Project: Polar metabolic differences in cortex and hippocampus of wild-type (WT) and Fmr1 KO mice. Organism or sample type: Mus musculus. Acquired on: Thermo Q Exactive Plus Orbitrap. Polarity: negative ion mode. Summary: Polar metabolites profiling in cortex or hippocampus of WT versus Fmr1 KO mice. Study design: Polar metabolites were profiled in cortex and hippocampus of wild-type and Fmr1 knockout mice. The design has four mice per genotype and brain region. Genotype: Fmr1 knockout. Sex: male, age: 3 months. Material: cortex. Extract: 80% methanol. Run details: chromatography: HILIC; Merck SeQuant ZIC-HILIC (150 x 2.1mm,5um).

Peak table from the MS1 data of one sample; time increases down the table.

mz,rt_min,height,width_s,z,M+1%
337.078,9.99,1.5e5,16,1,17
387.010,9.99,1.4e5,11,-,-
386.969,9.99,1.1e5,6,1,23
132.998,9.99,1.1e5,9,-,-
312.978,9.99,9.0e4,10,-,-
190.017,9.99,5.4e4,7,-,-
137.060,9.99,4.0e4,6,-,-
494.000,9.99,5.0e4,13,-,-
483.105,9.99,3.2e4,23,-,-
311.169,10.01,2.8e5,18,1,21
349.022,10.01,2.6e5,13,1,9
316.954,10.01,1.8e5,10,-,-
339.200,10.01,1.5e5,19,-,-
417.021,10.01,1.1e5,10,-,-
528.960,10.01,1.0e5,17,-,-
189.003,10.01,8.7e4,16,-,-
193.035,10.01,8.2e4,19,-,-
529.956,10.01,7.3e4,17,-,-
348.026,10.01,7.1e4,13,-,-
280.068,10.01,7.0e4,10,-,-
225.985,10.01,6.4e4,13,-,-
237.988,10.01,6.2e4,10,-,-
169.097,10.01,6.2e4,13,-,-
132.964,10.01,5.1e4,7,-,-
173.117,10.01,5.1e4,10,-,-
315.958,10.01,4.4e4,9,-,-
237.902,10.01,6.4e4,11,-,-
324.032,10.01,3.4e4,16,-,-
325.184,10.03,2.9e5,21,1,21
179.047,10.03,1.4e5,7,-,-
265.148,10.03,1.4e5,21,1,17
96.965,10.03,1.4e5,6,-,-
297.153,10.03,1.3e5,17,-,-
78.955,10.03,1.1e5,4,-,-
329.021,10.03,8.0e4,14,-,-
177.040,10.03,7.6e4,14,-,-
394.846,10.03,6.5e4,9,-,-
120.055,10.03,5.8e4,6,-,-
238.899,10.03,5.1e4,13,-,-
500.972,10.03,4.9e4,14,-,-
148.006,10.03,4.7e4,6,-,-
235.170,10.03,4.2e4,34,-,-
124.039,10.03,3.9e4,13,-,-
264.952,10.03,3.9e4,13,-,-
141.263,10.03,3.7e4,11,-,-
501.854,10.03,3.6e4,7,-,-
320.067,10.04,3.9e5,11,-,-
279.567,10.04,2.4e5,19,-,-
565.107,10.04,7.5e4,13,-,-
256.910,10.04,6.0e4,11,-,-
284.023,10.04,5.4e4,9,-,-
421.104,10.04,4.5e4,16,-,-
542.928,10.04,3.3e4,11,-,-
652.047,10.06,2.7e5,20,-,-
96.008,10.06,2.3e5,6,-,-
314.880,10.06,2.1e5,11,-,-
263.475,10.06,1.7e5,19,-,-
565.002,10.06,1.5e5,15,-,-
404.999,10.06,1.4e5,17,-,-
170.996,10.06,1.3e5,59,-,-
314.065,10.06,1.3e5,20,-,-
398.956,10.06,1.2e5,9,-,-
296.870,10.06,9.9e4,9,-,-
300.979,10.06,9.4e4,11,-,-
435.055,10.06,7.8e4,10,-,-
255.913,10.06,7.7e4,11,-,-
283.030,10.06,6.8e4,17,-,-
203.067,10.06,6.5e4,11,-,-
358.074,10.06,5.8e4,13,-,-
105.018,10.06,5.4e4,9,-,-
138.952,10.06,5.1e4,10,-,-
95.024,10.06,3.9e4,6,-,-
299.015,10.06,1.9e5,17,-,-
308.978,10.06,8.9e4,16,-,-
609.088,10.06,7.0e4,13,-,-
522.042,10.06,4.6e4,16,-,-
298.046,10.06,4.5e4,17,-,-
312.464,10.06,4.1e4,11,-,-
392.904,10.06,3.7e4,17,-,-
545.969,10.06,3.5e4,23,-,-
75.007,10.08,1.8e5,13,-,-
99.007,10.08,1.7e5,19,-,-
113.023,10.08,8.6e4,23,-,-
252.924,10.08,7.1e4,15,-,-
143.034,10.08,6.1e4,19,-,-
78.960,10.08,5.2e4,9,-,-
379.069,10.08,4.8e4,14,-,-
156.935,10.08,4.5e4,9,-,-
421.066,10.08,4.0e4,17,-,-
256.917,10.08,3.7e4,7,-,-
360.123,10.08,3.3e4,6,-,-
272.000,10.08,2.1e5,14,-,-
285.019,10.08,1.9e5,11,-,-
235.013,10.08,8.3e4,7,-,-
397.080,10.08,6.8e4,14,-,-
323.029,10.10,2.6e5,17,-,-
325.520,10.10,1.9e5,22,2,30
201.037,10.10,1.8e5,17,-,-
482.102,10.10,1.8e5,20,-,-
367.105,10.10,1.7e5,9,1,20
